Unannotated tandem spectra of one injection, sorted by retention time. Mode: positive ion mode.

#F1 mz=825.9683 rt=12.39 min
201.0178 6
392.8086 6
516.8889 5
545.9206 5
546.2227 7
573.2028 5
625.6699 7
635.6198 5
650.7312 7
653.5997 6
667.3209 6
672.3843 6
822.0170 12
825.9689 100

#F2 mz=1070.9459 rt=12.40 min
510.7590 13
551.6722 15
604.2432 15
789.9893 15
874.0733 12
922.0115 47
923.0211 12
1011.9058 80
1013.9027 38
1029.9125 100
1030.9503 15
1047.9209 44
1048.9390 20
1049.9346 33

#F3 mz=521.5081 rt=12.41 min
334.7767 29
404.4951 24
423.4731 23
424.4765 54
433.4800 29
442.4877 100
442.8063 29
443.7330 25
451.4893 51
451.9221 29
451.9958 28
453.9330 24
480.4881 27
499.0000 24

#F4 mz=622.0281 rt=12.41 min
270.8997 17
281.0468 14
296.8884 12
333.9442 13
350.8645 12
353.9603 13
434.7606 11
493.2065 13
537.6202 13
540.0122 38
541.7201 13
544.8645 14
570.6365 12
622.0309 100

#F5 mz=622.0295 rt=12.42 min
199.0167 11
310.9255 10
327.1448 11
357.7159 13
434.3688 15
439.4541 10
440.9115 12
467.0806 10
477.9917 11
499.1789 17
508.1766 12
534.2127 13
540.0119 14
622.0244 100

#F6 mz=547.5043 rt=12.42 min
166.0259 52
168.9447 50
276.0689 44
318.9210 38
406.7895 100
411.8698 44
421.4939 78
427.3860 45
428.7378 41
433.9424 89
442.4028 44
453.9696 60
527.4734 50
541.9171 46

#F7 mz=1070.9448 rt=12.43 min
355.1810 16
441.9875 16
465.9658 15
922.0034 40
948.2947 19
1011.9088 75
1013.9113 35
1013.9593 16
1014.9079 16
1029.9154 100
1031.9146 39
1047.9210 68
1049.9360 33
1068.9736 18

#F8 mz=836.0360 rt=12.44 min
356.0750 14
495.3452 16
527.3322 11
567.8190 13
573.4898 14
579.2935 12
595.6077 12
644.6115 13
658.6842 13
720.7631 18
720.8223 14
808.0083 100
809.0088 14
836.0334 69

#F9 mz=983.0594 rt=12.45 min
435.7886 16
443.9543 16
461.2914 11
478.3327 10
672.5655 12
696.5765 11
712.0815 11
745.6464 11
792.7401 12
808.7235 9
847.6462 9
922.0140 100
923.0063 21
943.9847 17

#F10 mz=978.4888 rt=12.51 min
306.9934 16
362.3521 26
463.8864 17
546.9265 13
667.4457 20
721.2086 14
734.6830 12
745.5828 13
760.2336 16
790.0034 29
828.0117 18
872.0156 19
922.0103 100
949.2790 15

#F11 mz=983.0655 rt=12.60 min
361.1651 16
551.9056 13
608.7444 13
670.0330 14
700.3210 16
711.6439 15
727.8283 16
782.6895 13
789.7744 13
822.7356 13
845.9237 14
922.0102 100
923.0062 18
943.9802 48

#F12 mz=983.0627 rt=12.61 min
291.9688 13
349.2111 12
361.0345 15
381.0615 10
419.8377 16
618.7337 12
627.9517 11
687.6375 9
736.8563 10
756.5884 16
790.0097 10
922.0095 100
923.0072 37
943.9951 24

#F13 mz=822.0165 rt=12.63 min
436.9197 61
466.8817 54
475.0373 89
508.8100 48
565.3322 60
593.8629 54
604.8235 48
631.7377 43
654.6718 48
654.9296 46
662.0159 49
684.3774 59
697.7726 100
803.9310 71

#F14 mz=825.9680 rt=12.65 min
282.9275 5
288.9296 4
459.8845 4
472.7350 4
492.9101 4
545.6990 4
563.7615 4
586.4984 5
649.1304 5
695.9520 6
822.0088 6
823.0180 7
824.0178 4
825.9734 100

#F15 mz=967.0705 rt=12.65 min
365.8214 22
387.8718 13
405.2999 12
472.4750 11
480.4794 14
541.7681 11
677.7634 15
894.0225 11
915.9166 12
922.0091 100
923.0117 35
924.0112 12
949.3183 12
950.9795 11

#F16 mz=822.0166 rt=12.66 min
194.9940 22
416.8130 19
441.8495 20
518.9915 11
531.2591 11
551.9552 12
554.8701 10
563.7589 15
567.0568 16
585.3486 14
655.3466 13
656.7329 12
690.6654 13
822.0108 100

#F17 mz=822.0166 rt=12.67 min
256.9291 17
406.9699 12
516.6122 13
556.9509 13
574.7994 12
596.9131 23
611.3224 15
626.9503 12
677.2653 14
694.8246 15
701.6742 19
716.5592 19
807.9647 11
822.0211 100

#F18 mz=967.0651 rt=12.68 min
174.9769 11
424.3857 8
432.4740 14
503.8910 8
511.9156 8
544.6885 9
614.7662 10
638.8638 9
684.8251 9
786.6978 9
922.0111 100
923.0562 8
947.9780 11
960.1013 8

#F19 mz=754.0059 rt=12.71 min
358.8452 18
412.7991 22
413.2766 15
482.8597 12
492.7950 15
579.9451 24
599.9351 22
601.9231 13
628.7605 15
711.9541 100
712.9606 47
713.9708 14
714.9647 13
715.8332 13

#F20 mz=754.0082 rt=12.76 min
201.0813 15
459.1542 9
488.9999 12
504.0201 10
526.0031 14
531.4997 17
534.8715 13
568.8849 10
579.9280 9
581.8209 11
608.4285 9
711.9573 100
712.9359 9
713.9606 29

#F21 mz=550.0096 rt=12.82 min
175.9953 93
368.8192 68
369.1726 70
414.0411 68
418.8499 59
418.8983 92
431.5019 66
466.7993 58
473.1090 74
498.4849 99
509.9788 65
510.4992 100
535.5517 97
544.9595 52

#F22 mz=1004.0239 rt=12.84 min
371.3944 7
461.8725 7
480.4666 7
619.8843 6
642.4943 6
664.5789 8
696.8649 6
724.7991 7
787.0076 6
842.6898 7
922.0036 9
943.9890 100
944.9944 19
945.0560 10

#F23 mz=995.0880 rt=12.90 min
468.9178 15
495.8492 17
519.4957 15
561.9493 11
626.8809 9
659.0808 13
685.6651 12
692.7875 9
752.6095 9
784.8352 11
786.6981 13
795.7909 16
922.0082 100
923.0159 25

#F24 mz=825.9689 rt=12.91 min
433.7112 4
433.9456 4
462.7434 4
518.2462 4
522.9549 3
527.8900 4
541.8354 4
549.1622 3
557.7447 5
589.7869 6
628.9899 6
635.6460 3
678.1294 4
825.9674 100

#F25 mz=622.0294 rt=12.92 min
177.1612 10
244.9129 11
281.1333 13
337.8196 11
357.1202 7
414.8818 8
420.8326 10
456.9731 14
485.3958 8
521.8668 6
540.0196 15
541.0009 8
558.1002 12
622.0278 100

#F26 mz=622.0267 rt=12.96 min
204.9727 7
242.9010 12
270.9478 8
344.8440 9
353.9529 9
391.1840 12
431.7682 8
448.8349 13
478.9860 7
491.9322 8
541.0006 16
559.0330 7
563.2540 8
622.0252 100

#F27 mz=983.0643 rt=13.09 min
319.9279 8
341.0059 9
342.3618 9
480.8608 8
643.1231 14
702.6770 10
770.7040 9
865.9696 8
922.0140 100
923.0164 39
924.0002 9
943.9837 35
945.0315 8
950.4725 9

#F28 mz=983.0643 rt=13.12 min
372.0079 13
440.9781 10
462.8863 10
502.2909 12
595.8569 13
647.7437 9
714.8203 9
782.7704 9
804.6050 11
922.0146 100
923.0237 21
944.0026 19
948.9600 9
951.4530 9

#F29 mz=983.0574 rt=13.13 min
402.1461 7
492.8956 4
521.7407 4
754.8202 4
755.5339 7
766.5361 6
771.9834 5
773.7221 7
781.9593 4
784.6630 7
922.0122 100
923.0127 15
940.9908 5
943.9991 14

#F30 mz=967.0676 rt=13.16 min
356.0609 8
370.9989 14
401.9326 13
420.4120 10
468.5343 8
638.7981 8
701.9586 13
838.9760 8
886.9039 9
922.0119 100
923.0150 18
923.0750 9
923.1426 8
948.9858 9

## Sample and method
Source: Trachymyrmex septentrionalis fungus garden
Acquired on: maXis
Sample: method: C18 reversed phase, ESI, maXis Q-TOF; extract: dichloromethane/methanol; material: fungus garden
Study: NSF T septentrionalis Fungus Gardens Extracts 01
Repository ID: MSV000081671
